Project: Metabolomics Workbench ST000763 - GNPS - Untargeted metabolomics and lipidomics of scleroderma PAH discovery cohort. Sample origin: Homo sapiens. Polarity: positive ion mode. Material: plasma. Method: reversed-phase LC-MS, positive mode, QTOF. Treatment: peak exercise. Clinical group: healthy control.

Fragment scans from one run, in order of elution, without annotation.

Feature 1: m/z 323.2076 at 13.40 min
262.9810		1000
323.2108		614
104.9928		174
240.1662		94
264.1537		73
159.0322		64
240.1352		63
98.9748		62
88.1127		55
84.0826		53

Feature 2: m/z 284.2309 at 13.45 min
88.1128		1000
284.2320		693
199.1803		119
239.1454		103
197.1272		92
267.1414		85
242.1508		69
266.1849		69
225.1243		63
127.0854		58

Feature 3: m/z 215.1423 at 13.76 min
113.9506		1000
154.9769		866
173.1282		410
131.0818		199
131.9613		133
198.1292		97
174.0075		95
89.0355		86
69.9628		83
173.0917		66

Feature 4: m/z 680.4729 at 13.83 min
663.4527		1000
607.3901		276
551.3265		201
495.2648		166
680.4722		160
439.2029		33

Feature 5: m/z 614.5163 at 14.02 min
614.5148		1000
100.1128		214
579.3748		69
563.3411		46
281.0155		44
597.3826		29
597.4597		21
295.0300		19
266.9976		16
549.3239		15

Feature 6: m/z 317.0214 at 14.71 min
256.9646		1000
128.9530		188
88.1132		168
298.8926		126
282.2525		114
248.9654		93
98.9748		86
238.8728		75
275.1027		63
317.0213		59

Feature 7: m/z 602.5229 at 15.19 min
88.1130		1000
88.0760		204
525.2153		39

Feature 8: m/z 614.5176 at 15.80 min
614.5145		1000
100.1127		218
579.3732		74
563.3442		57
281.0122		44
597.3841		35
597.4600		27
295.0278		22
549.3312		22
252.9854		16

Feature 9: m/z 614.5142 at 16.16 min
614.5154		1000
100.1126		204
579.3730		77
563.3398		64
281.0147		47
597.3844		21
295.0316		21
579.5269		14
549.3216		14
597.4506		14

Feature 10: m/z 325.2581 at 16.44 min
88.1127		1000
325.2606		720
238.1529		167
264.9890		164
223.1051		124
242.1880		119
84.0819		64
127.0858		62
196.1447		50
222.9746		50

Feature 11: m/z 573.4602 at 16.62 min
573.4650		1000
59.0629		193
513.1835		33
490.2787		10
486.2670		9
415.2615		8
522.3062		7
453.1796		5

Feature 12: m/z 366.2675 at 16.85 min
279.0929		1000
88.1125		683
366.2657		225
201.0462		100
223.1070		51
331.2547		43
324.1931		36
282.1828		30

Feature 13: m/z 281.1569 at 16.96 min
239.1514		1000
160.9885		761
127.0866		589
98.9756		392
84.0815		368
100.9754		351
221.0479		335
197.1033		313
198.1256		283
221.0917		269

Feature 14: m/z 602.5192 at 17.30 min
602.5125		1000
88.1129		354
88.0767		58
537.2598		23
555.2728		15
525.2119		11

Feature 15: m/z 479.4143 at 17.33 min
88.1131		1000
89.1167		226
88.0765		45

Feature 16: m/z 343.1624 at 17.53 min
256.1641		1000
163.0744		964
238.9737		923
88.1126		865
282.9641		605
264.9551		528
261.1115		383
127.0856		339
105.0319		288
326.1667		250

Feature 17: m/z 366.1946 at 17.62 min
279.0925		1000
88.1129		489
201.0463		120
223.1077		64
282.1847		34
181.0608		29
279.1808		26
283.1464		23
331.2506		21

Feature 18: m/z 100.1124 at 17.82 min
55.0577		1000
83.0874		689
100.1137		551
53.0409		43

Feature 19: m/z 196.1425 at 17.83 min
196.1447		1000
112.0504		359
154.0973		352
154.9766		270
84.0835		120
179.0992		117
73.0337		100
154.0498		91
161.0930		83
113.9539		62

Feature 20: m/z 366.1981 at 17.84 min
279.0927		1000
366.2008		422
88.1130		319
201.0472		110
223.1064		82
296.9155		56
324.1985		54
331.9544		44
331.2560		41
280.9022		38

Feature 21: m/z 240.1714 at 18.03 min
127.0866		1000
240.1676		457
85.0407		434
198.0881		135
180.9775		119
198.1236		93
84.0823		79
223.1177		77
195.1213		76
158.0134		63

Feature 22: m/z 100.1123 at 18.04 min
55.0579		1000
83.0877		770
100.1145		632
53.0408		41

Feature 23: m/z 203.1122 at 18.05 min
82.9995		1000
143.0542		802
101.0076		646
203.1125		452
186.1097		161
162.0057		113
143.0192		97
128.9559		84
111.0057		62
187.1248		61

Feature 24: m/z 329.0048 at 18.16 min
329.0052		1000
98.9846		932
252.9989		413
174.9920		376
250.9985		215
176.9886		208
270.1418		38
100.1127		37
268.9900		29
80.9761		28

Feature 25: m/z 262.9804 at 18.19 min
143.0549		1000
262.9798		865
101.0088		637
143.0182		555
203.0737		505
203.1126		491
82.9986		475
104.9923		254
203.0385		166
162.0073		133

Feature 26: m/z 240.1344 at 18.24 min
240.1339		1000
127.0861		534
85.0419		304
180.9794		153
198.0885		102
195.1204		71
157.9722		59
196.1459		58
198.1201		58
149.0195		53

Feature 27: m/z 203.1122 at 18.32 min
82.9984		1000
143.0548		877
101.0085		610
143.0181		379
203.1110		289
161.0971		108
101.9760		107
161.0652		76
144.0602		71
102.9650		67

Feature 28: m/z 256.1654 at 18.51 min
239.1400		1000
163.0750		725
256.1618		632
127.0867		492
214.1537		236
105.0341		224
154.9778		150
85.0402		146
155.0406		106
113.9500		103
